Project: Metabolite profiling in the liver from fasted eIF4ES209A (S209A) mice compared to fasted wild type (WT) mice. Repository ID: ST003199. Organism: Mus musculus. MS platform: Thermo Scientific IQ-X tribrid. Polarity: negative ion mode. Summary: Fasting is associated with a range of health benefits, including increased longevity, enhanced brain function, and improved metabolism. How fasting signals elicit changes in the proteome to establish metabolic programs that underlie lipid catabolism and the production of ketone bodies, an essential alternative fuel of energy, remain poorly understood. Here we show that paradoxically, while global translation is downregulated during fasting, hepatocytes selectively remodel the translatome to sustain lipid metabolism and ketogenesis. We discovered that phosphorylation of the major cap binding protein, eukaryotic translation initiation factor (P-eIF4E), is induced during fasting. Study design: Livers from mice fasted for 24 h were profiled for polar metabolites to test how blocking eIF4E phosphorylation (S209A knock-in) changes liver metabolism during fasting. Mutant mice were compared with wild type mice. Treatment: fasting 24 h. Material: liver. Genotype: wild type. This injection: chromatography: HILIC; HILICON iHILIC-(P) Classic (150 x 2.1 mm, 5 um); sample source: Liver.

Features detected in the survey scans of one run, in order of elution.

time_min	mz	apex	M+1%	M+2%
3.99	151.995	1.5e4	-	-
3.99	112.999	1.3e4	-	-
4.01	117.056	3.9e4	-	-
4.04	107.061	1.4e5	-	-
4.04	107.563	1.5e4	-	-
4.06	170.986	1.2e5	-	-
4.06	349.162	1.1e5	22	-
4.06	143.035	9.6e4	-	-
4.06	427.158	8.2e4	15	-
4.06	172.062	6.1e4	-	-
4.06	75.009	5.5e4	-	-
4.06	154.087	5.1e4	-	-
4.06	72.993	4.5e4	-	-
4.06	172.983	3.8e4	-	-
4.06	157.123	3.4e4	-	-
4.06	155.035	2.8e4	-	-
4.06	868.565	2.2e4	-	-
4.06	603.278	2.2e4	-	-
4.06	193.072	2.1e4	-	-
4.06	99.045	2.1e4	-	-
4.06	820.565	2.1e4	-	-
4.06	327.181	2.0e4	-	-
4.06	308.650	2.0e4	-	-
4.06	175.098	1.8e4	-	-
4.06	170.082	1.8e4	-	-
4.06	259.987	1.8e4	-	-
4.06	126.996	1.8e4	-	-
4.06	239.093	1.7e4	-	-
4.06	162.982	1.7e4	-	-
4.06	148.062	1.7e4	-	-
4.06	157.087	1.6e4	-	-
4.06	143.108	1.5e4	-	-
4.06	300.652	1.5e4	-	-
4.06	427.173	1.4e4	-	-
4.06	762.364	1.4e4	-	-
4.06	381.203	1.4e4	-	-
4.06	88.004	1.3e4	-	-
4.06	187.098	1.3e4	-	-
4.06	219.068	1.3e4	-	-
4.06	342.135	1.3e4	-	-
4.06	199.170	1.2e4	-	-
4.09	114.936	1.6e5	-	-
4.09	321.130	1.1e5	-	-
4.09	371.149	1.1e5	11	-
4.09	574.280	9.3e4	26	-
4.09	74.991	8.9e4	-	-
4.09	146.926	7.7e4	-	-
4.09	116.935	7.0e4	-	-
4.09	142.051	6.8e4	-	-
4.09	168.050	5.7e4	-	-
4.09	76.970	5.6e4	-	-
4.09	842.555	5.3e4	55	-
4.09	100.986	5.2e4	-	-
4.09	173.046	4.1e4	-	-
4.09	148.924	3.8e4	-	-
4.09	101.061	3.2e4	-	-
4.09	171.066	3.2e4	-	-
4.09	138.017	3.2e4	-	-
4.09	109.942	3.2e4	-	-
4.09	85.004	3.1e4	-	-
4.09	185.046	3.1e4	-	-
4.09	343.112	2.8e4	-	-
4.09	92.022	2.6e4	-	-
4.09	161.059	2.5e4	-	-
4.09	212.075	2.4e4	-	-
4.09	216.015	2.3e4	-	-
4.09	135.066	2.0e4	-	-
4.09	206.047	2.0e4	-	-
4.09	151.061	1.9e4	-	-
4.09	334.078	1.8e4	-	-
4.09	381.134	1.6e4	-	-
4.09	152.072	1.6e4	-	-
4.09	308.058	1.5e4	-	-
4.09	174.077	1.4e4	-	-
4.09	111.938	1.3e4	-	-
4.09	240.088	1.3e4	-	-
4.09	434.197	1.3e4	-	-
4.09	129.092	1.3e4	-	-
4.09	258.079	1.3e4	-	-
4.09	641.091	1.2e4	-	-
4.09	185.014	1.2e4	-	-
4.11	162.023	9.2e4	10	-
4.11	121.041	7.7e4	-	-
4.11	136.552	2.8e4	-	-
4.11	122.072	2.4e4	-	-
4.11	430.147	2.1e4	-	-
4.11	165.056	1.9e4	-	-
4.11	116.039	1.9e4	-	-
4.11	363.166	1.8e4	-	-
4.11	125.036	1.6e4	-	-
4.11	270.101	1.6e4	-	-
4.11	139.938	1.6e4	-	-
4.11	225.113	1.4e4	-	-
4.11	111.000	1.3e4	-	-
4.11	293.176	1.3e4	-	-
4.11	213.077	1.3e4	-	-
4.11	816.539	1.2e4	-	-
4.14	196.134	2.0e5	10	-
4.14	93.001	1.4e5	-	-
4.14	146.046	1.1e5	-	-
4.14	818.555	8.7e4	51	-
4.14	866.555	7.0e4	60	-
4.14	217.083	6.8e4	-	-
4.14	159.030	5.3e4	-	-
4.14	240.124	5.0e4	-	-
4.14	286.637	4.5e4	41	-
4.14	229.083	4.3e4	-	-
4.14	115.040	4.2e4	-	-
4.14	84.045	4.0e4	-	-
4.14	115.077	2.7e4	-	-
4.14	205.160	2.7e4	-	-
4.14	129.056	2.7e4	-	-
4.14	116.960	2.6e4	-	-
4.14	171.103	2.4e4	-	-
4.14	145.062	2.3e4	-	-
4.14	110.036	2.0e4	-	-
4.14	93.019	1.9e4	-	-
4.14	187.061	1.8e4	-	-
4.14	169.087	1.5e4	-	-
4.14	265.148	1.5e4	-	-
4.16	137.036	1.5e5	8	-
4.16	122.976	1.2e5	-	-
4.16	171.052	1.1e5	-	-
4.16	112.015	8.8e4	-	-
4.16	206.082	6.9e4	13	-
4.16	166.018	5.8e4	-	-
4.16	96.020	5.5e4	-	-
4.16	282.135	4.2e4	-	-
4.16	195.051	3.5e4	-	-
4.16	267.197	3.3e4	-	-
4.16	372.105	2.7e4	-	-
4.16	568.163	2.3e4	-	-
4.16	269.078	1.9e4	-	-
4.16	124.040	1.6e4	-	-
4.16	143.071	1.5e4	-	-
4.16	94.030	1.4e4	-	-
4.16	305.055	1.3e4	-	-
4.19	379.172	1.8e5	17	-
4.19	413.157	8.4e4	21	-
4.21	147.030	1.4e5	-	-
4.21	235.039	1.2e5	-	-
4.21	350.109	1.1e5	19	-
4.21	570.194	5.6e4	27	-
4.21	131.010	5.5e4	-	-
4.21	233.093	4.0e4	26	-
4.21	333.058	3.7e4	-	-
4.21	135.971	2.4e4	-	-
4.21	164.058	2.3e4	-	-
4.21	375.079	2.0e4	-	-
4.21	467.192	2.0e4	-	-
4.21	244.040	1.6e4	-	-
4.21	151.040	1.5e4	-	-
4.24	306.058	1.8e5	9	-
4.24	230.115	1.3e5	9	10
4.24	251.079	1.2e5	11	-
4.24	243.050	9.1e4	-	-
4.24	170.997	6.4e4	-	-
4.24	111.016	3.5e4	-	-
4.24	333.094	3.1e4	-	-
4.24	525.088	2.9e4	-	-
4.24	618.306	2.7e4	25	-
4.24	665.238	2.2e4	-	-
4.24	248.150	2.2e4	-	-
4.24	189.004	2.1e4	-	-
4.24	513.147	2.0e4	-	-
4.24	382.087	1.7e4	-	-
4.24	289.068	1.5e4	-	-
4.24	474.184	1.4e4	-	-
4.24	132.030	1.3e4	-	-
4.24	290.063	1.3e4	-	-
4.26	360.105	2.1e5	14	-
4.26	265.044	1.4e5	10	-
4.26	271.057	1.1e5	14	-
4.26	172.098	1.1e5	10	-
4.26	152.035	1.0e5	7	-
4.26	509.113	8.4e4	19	-
4.26	153.031	8.3e4	-	-
4.26	341.039	7.7e4	-	-
4.26	244.060	7.5e4	-	-
4.26	507.147	5.9e4	25	-
4.26	140.035	5.2e4	-	-
4.26	112.017	5.0e4	-	-
4.26	495.118	3.4e4	-	-
4.26	495.148	3.1e4	-	-
4.26	308.050	2.6e4	-	-
4.26	237.088	2.6e4	-	-
4.26	72.045	2.4e4	-	-
4.26	122.025	2.2e4	-	-
4.26	225.052	2.1e4	-	-
4.26	285.073	2.0e4	-	-
4.26	303.083	2.0e4	-	-
4.26	151.007	1.2e4	-	-
4.29	202.109	1.6e5	9	-
4.29	88.988	1.3e5	-	-
4.29	536.210	1.3e5	27	6
4.29	116.929	7.7e4	-	-
4.29	192.034	5.9e4	-	-
4.29	82.030	4.2e4	-	-
4.29	90.010	3.0e4	-	-
4.29	720.201	2.8e4	-	-
4.29	281.018	2.8e4	-	-
4.29	244.119	2.3e4	-	-
4.29	481.194	2.1e4	-	-
4.29	245.139	2.1e4	-	-
4.29	481.158	2.1e4	-	-
4.29	182.046	2.0e4	-	-
4.29	165.041	1.9e4	-	-
4.29	139.007	1.9e4	-	-
4.29	399.079	1.8e4	-	-
4.29	187.072	1.8e4	-	-
4.29	199.061	1.8e4	-	-
4.29	127.897	1.8e4	-	-
4.29	223.798	1.7e4	-	-
4.29	325.044	1.6e4	-	-
4.29	203.009	1.5e4	-	-
4.29	225.088	1.3e4	-	-
4.31	85.029	1.8e5	4	-
4.31	123.902	1.2e5	-	-
4.31	99.009	6.1e4	-	-
4.31	281.114	3.6e4	-	-
4.31	435.089	3.4e4	-	-
4.31	103.999	3.3e4	-	-
4.31	214.833	3.2e4	-	-
4.31	161.009	2.6e4	-	-
4.31	98.967	2.6e4	-	-
4.31	371.105	2.3e4	-	-
4.31	403.147	2.2e4	-	-
4.31	84.009	1.8e4	-	-
4.31	525.184	1.5e4	-	-
4.31	221.800	1.4e4	-	-
4.31	82.954	1.4e4	-	-
4.31	215.067	1.3e4	-	-
4.31	503.228	1.3e4	-	-
4.34	515.288	8.8e4	-	-
4.34	245.078	8.6e4	-	-
4.34	134.895	5.5e4	-	-
4.34	498.290	4.7e4	-	-
4.34	132.868	4.5e4	-	-
4.34	619.289	3.3e4	-	-
4.34	420.199	3.2e4	-	-
4.34	134.865	3.1e4	-	-
4.34	738.394	3.1e4	43	-
4.34	599.320	2.5e4	-	-
4.34	208.986	2.3e4	-	-
4.34	296.100	2.1e4	-	-
4.34	118.904	2.1e4	-	-
4.34	215.023	2.1e4	-	-
4.34	116.907	1.8e4	-	-
4.34	136.892	1.8e4	-	-
4.34	172.992	1.7e4	-	-
4.34	187.007	1.6e4	-	-
4.34	249.008	1.5e4	-	-
4.36	159.078	8.2e4	-	-
4.39	124.996	5.8e4	-	-
4.39	124.995	5.6e4	-	-
4.39	728.152	4.5e4	31	-
4.39	363.573	2.5e4	-	-
4.39	299.008	1.5e4	-	-
4.39	551.124	1.4e4	-	-
4.42	79.957	1.4e5	-	-
4.42	317.018	6.8e4	-	-
4.42	125.991	5.7e4	-	-
4.42	106.981	4.7e4	-	-
4.42	379.101	2.5e4	-	-
4.42	287.645	1.4e4	-	-
4.44	411.109	1.2e5	16	-
4.44	92.025	1.0e5	-	-
4.44	346.119	9.9e4	13	-
4.44	315.003	7.1e4	-	-
4.44	157.013	6.9e4	-	-
4.44	136.028	6.9e4	-	-
4.44	336.079	6.5e4	16	-
4.44	537.108	6.1e4	18	-
4.44	272.972	3.6e4	-	-
4.44	124.987	3.3e4	-	-
4.44	293.052	3.1e4	-	-
4.44	468.121	3.0e4	-	-
4.44	418.139	2.6e4	-	-
4.44	124.985	2.4e4	-	-
4.44	283.012	1.9e4	-	-
4.44	172.987	1.4e4	-	-
4.44	274.076	1.4e4	-	-
4.47	204.088	6.3e4	12	-
4.47	128.028	3.0e4	-	-
4.47	537.665	2.5e4	42	-
4.47	528.689	2.2e4	54	-
4.47	630.364	1.7e4	-	-
4.47	190.051	1.7e4	-	-
4.47	72.009	1.6e4	-	-
4.47	192.067	1.4e4	-	-
4.49	195.045	9.9e4	7	-
4.49	164.080	4.6e4	-	-
4.49	515.680	4.6e4	39	-
4.49	124.998	4.2e4	-	-
4.49	286.056	4.1e4	-	-
4.49	164.078	3.6e4	-	-
4.49	264.074	3.1e4	-	-
4.49	235.073	2.8e4	-	-
4.49	165.069	2.1e4	-	-
4.49	245.103	1.9e4	-	-
4.49	276.016	1.7e4	-	-
4.49	124.999	1.4e4	-	-
4.52	328.045	1.2e5	11	-
4.52	525.665	1.1e5	52	-
4.52	128.040	7.6e4	-	-
4.52	279.060	7.6e4	-	-
4.52	475.160	1.6e4	-	-
4.52	128.044	1.5e4	-	-
4.52	390.134	1.2e4	-	-
4.54	126.020	2.1e5	4	-
4.54	339.123	1.2e5	14	-
4.54	372.105	9.8e4	16	-
4.54	82.030	7.1e4	-	-
4.54	344.035	5.5e4	28	-
4.54	150.017	5.1e4	-	-
4.54	176.056	4.0e4	-	-
4.54	129.032	3.9e4	-	-
4.54	196.029	3.7e4	-	-
4.54	226.083	3.4e4	-	-
4.54	302.052	2.3e4	-	-
4.54	257.078	2.2e4	-	-
4.54	513.161	2.2e4	-	-
4.54	525.161	2.1e4	-	-
4.54	215.104	2.0e4	-	-
4.54	236.060	1.9e4	-	-
4.54	388.100	1.7e4	-	-
4.54	623.368	1.4e4	-	-
4.57	101.024	1.7e5	4	-
4.57	182.013	8.6e4	-	-
4.57	113.025	7.8e4	-	-
4.57	128.041	6.4e4	-	-
4.57	227.961	4.0e4	-	-
4.57	253.093	3.0e4	-	-
4.57	152.002	2.8e4	-	-
4.57	393.085	2.0e4	-	-
4.57	159.030	2.0e4	-	-
4.57	216.051	1.8e4	-	-
4.57	135.066	1.6e4	-	-
4.57	267.074	1.5e4	-	-
4.59	161.046	1.4e5	7	-
4.59	513.665	1.3e5	46	-
4.59	220.029	8.6e4	-	-
4.59	236.078	6.7e4	-	-
4.59	501.665	5.7e4	40	-
4.59	170.997	5.1e4	-	-
4.59	253.050	4.8e4	-	-
4.59	317.126	4.2e4	-	-
4.59	219.021	3.2e4	-	-
4.59	218.013	2.6e4	-	-
4.59	229.049	2.4e4	-	-
4.59	478.186	2.2e4	-	-
4.59	302.136	1.5e4	-	-
4.59	296.114	1.5e4	-	-
4.62	254.698	2.2e5	24	-
4.62	134.895	1.4e5	-	-
4.62	556.326	1.3e5	26	-
4.62	91.030	8.2e4	-	-
4.62	176.002	8.2e4	-	-
4.62	512.269	6.8e4	31	-
4.62	145.062	6.7e4	-	-
4.62	166.018	6.4e4	-	-
4.62	322.114	5.7e4	-	-
4.62	409.236	5.4e4	17	-
4.62	279.233	5.3e4	19	-
4.62	243.124	4.9e4	-	-
4.62	580.326	4.7e4	34	-
4.62	136.892	4.3e4	-	-
4.62	173.082	4.3e4	-	-
4.62	230.115	4.1e4	-	-
4.62	281.249	3.8e4	-	-
4.62	137.024	2.7e4	-	-
4.62	132.868	2.6e4	-	-
4.62	93.035	2.5e4	-	-
4.62	500.657	2.5e4	37	-
4.62	218.103	2.5e4	-	-
4.62	178.018	2.5e4	-	-
4.62	327.233	2.2e4	-	-
4.62	144.067	2.2e4	-	-
4.62	433.236	2.2e4	-	-
4.62	292.997	2.1e4	-	-
4.62	282.098	2.1e4	-	-
4.62	212.835	2.1e4	-	-
4.62	306.601	2.0e4	-	-
4.62	208.986	2.0e4	-	-
4.62	187.109	2.0e4	-	-
4.62	604.326	2.0e4	-	-
4.62	190.072	1.9e4	-	-
4.62	135.895	1.8e4	-	-
4.62	296.617	1.7e4	-	-
4.62	628.325	1.7e4	-	-
4.62	582.341	1.7e4	-	-
4.62	198.114	1.6e4	-	-
4.62	435.252	1.5e4	-	-
4.62	383.146	1.4e4	-	-
4.62	524.278	1.3e4	-	-
4.62	262.093	1.3e4	-	-
4.64	351.130	2.8e4	-	-
4.64	303.233	1.9e4	-	-
4.64	342.988	1.5e4	-	-
4.64	487.650	1.4e4	68	-
